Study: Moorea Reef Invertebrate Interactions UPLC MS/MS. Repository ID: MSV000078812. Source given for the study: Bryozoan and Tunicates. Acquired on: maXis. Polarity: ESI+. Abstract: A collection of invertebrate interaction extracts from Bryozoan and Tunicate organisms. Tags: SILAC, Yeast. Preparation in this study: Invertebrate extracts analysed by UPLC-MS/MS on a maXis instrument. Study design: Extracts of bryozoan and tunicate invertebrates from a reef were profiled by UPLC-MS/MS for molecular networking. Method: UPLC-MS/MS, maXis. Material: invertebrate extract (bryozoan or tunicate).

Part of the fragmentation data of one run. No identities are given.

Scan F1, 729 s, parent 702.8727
strong (>30%): 226.9502
medium (5-30%): 158.9629 227.9557 294.9364 362.9250 430.9138 700.6277
weak (<5%): 135.0072 165.0540 309.9821 339.2851 431.9186 631.4293 699.6576

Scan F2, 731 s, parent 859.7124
strong (>30%): 204.0877
medium (5-30%): 108.0453 135.0099 138.0569 175.1652 226.9541 247.1091 542.9567 638.6165 656.6207 676.8616 856.6111 856.7509 857.6104

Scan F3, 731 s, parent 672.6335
strong (>30%): 128.9529 158.9650 226.9518 265.9651 268.9772 295.9559 340.2943 362.9301 430.9196 489.2850 498.8741 669.5537 669.5982 669.8012

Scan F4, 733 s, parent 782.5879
strong (>30%): 158.9624 177.9667 184.0746 188.0395 242.9257 263.2023 311.9226 362.9329 388.2906 405.3001 430.9295 522.5107 641.5624 780.7239

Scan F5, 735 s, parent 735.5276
strong (>30%): 158.9680 160.9628 226.9523 362.9236 363.2844 430.9058 566.8819 578.4911 667.1395 667.5337 668.5212 676.4742 733.6279
medium (5-30%): 270.9989

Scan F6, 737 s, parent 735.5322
strong (>30%): 158.9654 226.9501 362.9280 430.9156 579.4938 667.5215 676.4662 695.4990 733.5825
medium (5-30%): 98.9341 141.1257 434.9009 495.5109 578.4975

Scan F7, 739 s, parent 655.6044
strong (>30%): 49.0554 124.0844 158.9631 226.9499 311.9457 313.1342 348.2455 385.1675 494.4615 518.4894 553.4836 655.6014
medium (5-30%): 431.3322 548.0596

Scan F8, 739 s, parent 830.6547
strong (>30%): 226.9507 352.8991 362.9271 412.8026 420.8846 430.9083 556.8812
medium (5-30%): 158.9681 284.9622 325.1829 345.1384 435.0538 566.9377 755.5102

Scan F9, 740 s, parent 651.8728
strong (>30%): 158.9633 226.9529 242.9226 243.9402 498.4943
medium (5-30%): 195.0938 214.7860 264.2928 317.1133 417.2271 430.9150 448.9781 630.0591 649.4525

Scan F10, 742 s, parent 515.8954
strong (>30%): 107.9645 158.9653 174.9359 175.9549 226.9457 242.9243 264.9600 381.2864 414.1017 488.2110 500.3090 513.2257 513.2938 514.3668

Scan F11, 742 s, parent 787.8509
strong (>30%): 120.9651 158.9630 226.9491 242.9274 243.9313 379.9247 447.9304 517.3030 567.3179 608.8057 720.5973
medium (5-30%): 193.1683 275.2597 362.9379

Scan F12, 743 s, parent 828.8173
strong (>30%): 226.9507 352.8961 352.9424 362.9282 420.8858 422.8853 430.9224 814.6581
medium (5-30%): 150.1833 200.9494 531.4172 756.4963 803.6144 826.7072

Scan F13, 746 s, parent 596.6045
strong (>30%): 312.3237 593.4990 596.5976
medium (5-30%): 118.1533 158.9662 170.0461 226.9508 268.2988 283.2607 311.2941 313.3271 330.3332 331.3366 412.2543

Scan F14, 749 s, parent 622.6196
strong (>30%): 158.9684 225.1039 226.9500 269.2148 311.2021 312.3013 338.3397 339.3398 357.2413 369.2462 407.2336 590.4156 619.3975 620.4722

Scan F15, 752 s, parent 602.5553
strong (>30%): 151.0717 226.9522 294.9332 362.9969 600.5627 602.5528
medium (5-30%): 123.0388 131.0410 165.0872 431.3369 465.2737 534.7690 600.3690 600.9149

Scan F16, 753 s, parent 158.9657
strong (>30%): 52.9364 145.0745 146.0835
medium (5-30%): 144.0892

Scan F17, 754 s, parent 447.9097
strong (>30%): 90.9778 107.9684 158.9624 173.0152 188.9781 275.8964 277.1267 291.1261 331.1785 370.8218 404.3200 444.9625 445.2323 446.3065

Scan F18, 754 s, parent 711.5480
strong (>30%): 187.1452 226.9544 285.2780 329.1186 362.9294 372.1789 373.0082 379.9115 437.2055 459.2820 556.5223 558.5159 600.4415 709.6591

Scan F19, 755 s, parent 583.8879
strong (>30%): 226.9513
medium (5-30%): 112.1075 158.9640 200.9433 243.9420 245.1204 264.2670 265.2508 283.2926 311.3208 327.1801 377.2726 389.2653 581.4979

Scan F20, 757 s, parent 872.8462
strong (>30%): 226.9502 498.8931
medium (5-30%): 135.1132 236.0873 253.2011 356.8794 362.9222 430.9154 566.8781 702.7619 735.0396 770.9331 784.7058 800.6770

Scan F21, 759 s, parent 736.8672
strong (>30%): 226.9509 226.9915 323.2684 362.9298 430.9152 431.9087 437.8607 498.8974 548.0250 566.8900 634.8785 634.9126 703.8632 733.5378

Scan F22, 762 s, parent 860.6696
strong (>30%): 158.9617 226.9488
medium (5-30%): 157.1001 163.1071 200.9571 237.1641 250.1624 268.9529 270.9757 271.9687 385.9167 474.9625 797.6629 801.5718

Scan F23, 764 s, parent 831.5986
strong (>30%): 137.1319 181.0861 184.0719 211.0938 226.9495 255.1827 263.1263 294.9386 352.8879 354.8978 431.9305 694.5676 829.6397 831.5920

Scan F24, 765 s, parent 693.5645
strong (>30%): 216.9179 226.9512 693.5624
medium (5-30%): 128.9520 158.9653 200.1430 294.9353 323.2877 348.3191 353.2613 398.3662 492.2605 538.5794 640.4705

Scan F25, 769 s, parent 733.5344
strong (>30%): 194.9997 226.9488 242.9179 362.9243 578.4808 676.4680
medium (5-30%): 164.0029 165.1792 430.9086 437.1851 460.1609 465.2221 699.0248 731.6239

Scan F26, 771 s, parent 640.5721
strong (>30%): 226.9481 362.9231 640.5676
medium (5-30%): 234.8208 277.1364 281.1740 284.2976 344.3073 372.1709 473.1873 569.6210 571.1600 591.4149 635.2271

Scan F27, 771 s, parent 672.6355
strong (>30%): 109.0290 158.9605 200.9657 226.9514 294.9340 362.9209 430.9135 465.2685 579.4800 607.4061 670.5342 672.6432
medium (5-30%): 401.2700 592.4746

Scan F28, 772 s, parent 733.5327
strong (>30%): 158.9624 166.1106 226.9498 362.9198 430.9140
medium (5-30%): 93.0687 120.9647 325.9900 353.2253 363.9440 493.1394 498.8952 566.8707 730.6405

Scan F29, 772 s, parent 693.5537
strong (>30%): 149.1293 166.1388 211.1489 217.0098 218.9200 226.9475 243.9414 258.0025 380.3166 404.9076 461.2826 640.4609 691.4656 693.5574

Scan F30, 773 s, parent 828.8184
strong (>30%): 89.0869 157.0954 178.0190 226.9505 242.9363 277.1698 294.9391 362.9245 420.8735 420.9122 488.8771 651.9136 760.4982 825.6831

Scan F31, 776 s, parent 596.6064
strong (>30%): 174.9362 225.9585 226.9525 257.0494 283.2534 311.2902 312.3222 313.3338 341.3074 399.2224 564.3238
medium (5-30%): 192.9199 421.2523 472.2768

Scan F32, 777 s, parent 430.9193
strong (>30%): 158.9640
medium (5-30%): 90.9742 90.9893 157.1805 159.9678 176.9753 209.0767 226.9526 251.0007 311.2961 311.3250 371.1826 429.1837 429.2538

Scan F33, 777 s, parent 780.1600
strong (>30%): 135.0004 226.9511 362.9209 389.3250 459.2829
medium (5-30%): 57.0087 122.0943 146.9807 160.9733 184.0676 279.1972 283.2631 387.2869 724.5055

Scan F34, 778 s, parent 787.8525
strong (>30%): 158.9596 184.0708 185.0667 207.9939 226.9526 301.2136 307.2255 362.9230 379.9125 446.8870 501.3683 572.4838 672.6184
medium (5-30%): 242.9249

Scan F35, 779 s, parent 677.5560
strong (>30%): 135.0536 175.0308 226.9497 226.9851 230.9215 242.9214 268.9692 270.9752 293.1360 339.0366 347.1599 482.5194 542.4830 668.6633

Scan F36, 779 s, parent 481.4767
strong (>30%): 226.2605 240.2303 242.2444 243.2542 251.0861
medium (5-30%): 212.2002 241.2318 268.2661 327.9659 379.2427 417.3382 452.4505 479.2953 479.3328

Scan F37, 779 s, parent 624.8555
strong (>30%): 158.9648 216.9167 226.9535 338.3449 434.8975
medium (5-30%): 52.9640 135.0421 162.9427 218.9281 270.9737 284.8892 311.2960 430.9288 591.3590

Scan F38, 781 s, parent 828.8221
strong (>30%): 158.9657 216.9261 226.9493 350.9508 352.8926 362.9216 430.9214 488.8857 490.8726 760.4421 760.5325 764.5062 826.7204 826.7684

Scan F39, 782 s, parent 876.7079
strong (>30%): 137.1346 158.9607 204.0861 226.9516 362.9251 430.9120 501.4390 566.8922 670.6442 702.8563 873.6703 874.6970
medium (5-30%): 168.0661 169.0746

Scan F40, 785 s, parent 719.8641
strong (>30%): 120.1005 123.1141 184.0702 219.2020 226.9522 242.9299 250.2484 263.9026 325.2719 339.2880 378.9029 430.9150 669.1570 716.4500

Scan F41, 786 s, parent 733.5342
strong (>30%): 158.9636 184.0752 226.9482 362.9263 362.9667 566.8917 575.5262 578.4906 579.4927 676.4665 677.4706 733.5283
medium (5-30%): 430.9141 498.9103

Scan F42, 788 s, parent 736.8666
strong (>30%): 226.9492 362.9247 430.9087 733.5263 734.5292
medium (5-30%): 158.9634 294.9462 498.8971 566.8839 634.8669 635.8705 676.4631 695.4841 702.8648

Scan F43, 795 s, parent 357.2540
strong (>30%): 177.9932 196.0046 220.9322 222.9400 264.2670
medium (5-30%): 88.0386 136.9292 163.9772 192.1712 216.9133 221.9375 265.2605 290.9122 334.8952

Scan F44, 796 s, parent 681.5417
strong (>30%): 524.4770 542.4904 543.4940
medium (5-30%): 140.0493 158.9706 162.0270 163.1466 288.9227 300.9084 350.8903 522.5127 570.6946 572.4921 679.4426

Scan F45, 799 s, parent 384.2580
strong (>30%): 120.0042 163.9791 181.9869 200.0004 210.9382 214.9113 221.1165 264.2684 265.2730 308.8410 309.8730 311.2119 322.8985 349.1888

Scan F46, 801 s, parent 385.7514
strong (>30%): 135.1203 214.0114 226.0534 250.9356 256.2360 264.2657 311.1938 318.9010 328.7181 343.2565 347.3405 355.8773 358.8438 364.8671

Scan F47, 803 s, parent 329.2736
strong (>30%): 86.0493 107.0464 200.9514 208.9552 220.8886 236.8793 237.8722 245.8898 257.9354 264.2745 265.2601 286.9225 287.8970 289.8509

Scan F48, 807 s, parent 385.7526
strong (>30%): 182.0031 227.9726 232.9291 255.8733 256.0674 290.1530 298.3204 311.3665 318.9082 328.8898 336.3893 346.8996 351.2549 366.8721

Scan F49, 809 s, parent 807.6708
strong (>30%): 184.0726 646.5460 682.1517 767.5077
medium (5-30%): 227.1730 402.1828 519.3755 633.2284 649.7260 662.7131 716.7082 759.4675 763.7488 769.6857

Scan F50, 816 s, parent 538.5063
strong (>30%): 321.2353 348.9846 350.8821 363.1936 370.6762 377.4620 395.4876 398.9985 410.2808 428.8409 442.4905 444.8073 446.8660 498.5034

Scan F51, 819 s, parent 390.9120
strong (>30%): 149.0214 294.3658 298.8943 327.0830 327.9109 354.8847 388.2771
medium (5-30%): 150.0393 221.1196 258.9590 311.1945 311.8580 328.8588 329.1741

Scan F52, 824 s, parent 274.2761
strong (>30%): 198.9296 234.9517
medium (5-30%): 84.9735 130.9316 152.9524 162.9347 168.9219 174.8935 180.9180 185.0478 202.8934 216.9390 224.8946 252.9625

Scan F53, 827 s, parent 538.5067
strong (>30%): 318.9294 426.8496 435.5351 436.8394 437.8710 446.8571 451.5003 451.9910 480.4854 498.4924 499.0452 501.7993 507.4886 528.0284

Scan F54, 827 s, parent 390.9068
strong (>30%): 104.0693 135.0139 149.0217 274.9258 289.9767 296.9649 300.8889 307.9469 311.8790 321.9521 322.3877 334.8442 357.0751 364.9073

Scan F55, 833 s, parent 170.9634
strong (>30%): 89.8978 101.0201 116.9298 117.9282 130.0084 132.0011 138.9596 149.9881 150.0173 152.9558 155.9135 155.9557 169.0874
medium (5-30%): 134.9424

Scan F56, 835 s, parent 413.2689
strong (>30%): 161.0967 199.9044 201.1775 212.7563 212.9188 281.8253 286.8759 311.9178 323.2205 328.8733 334.8954 342.3029 358.8716 395.1976
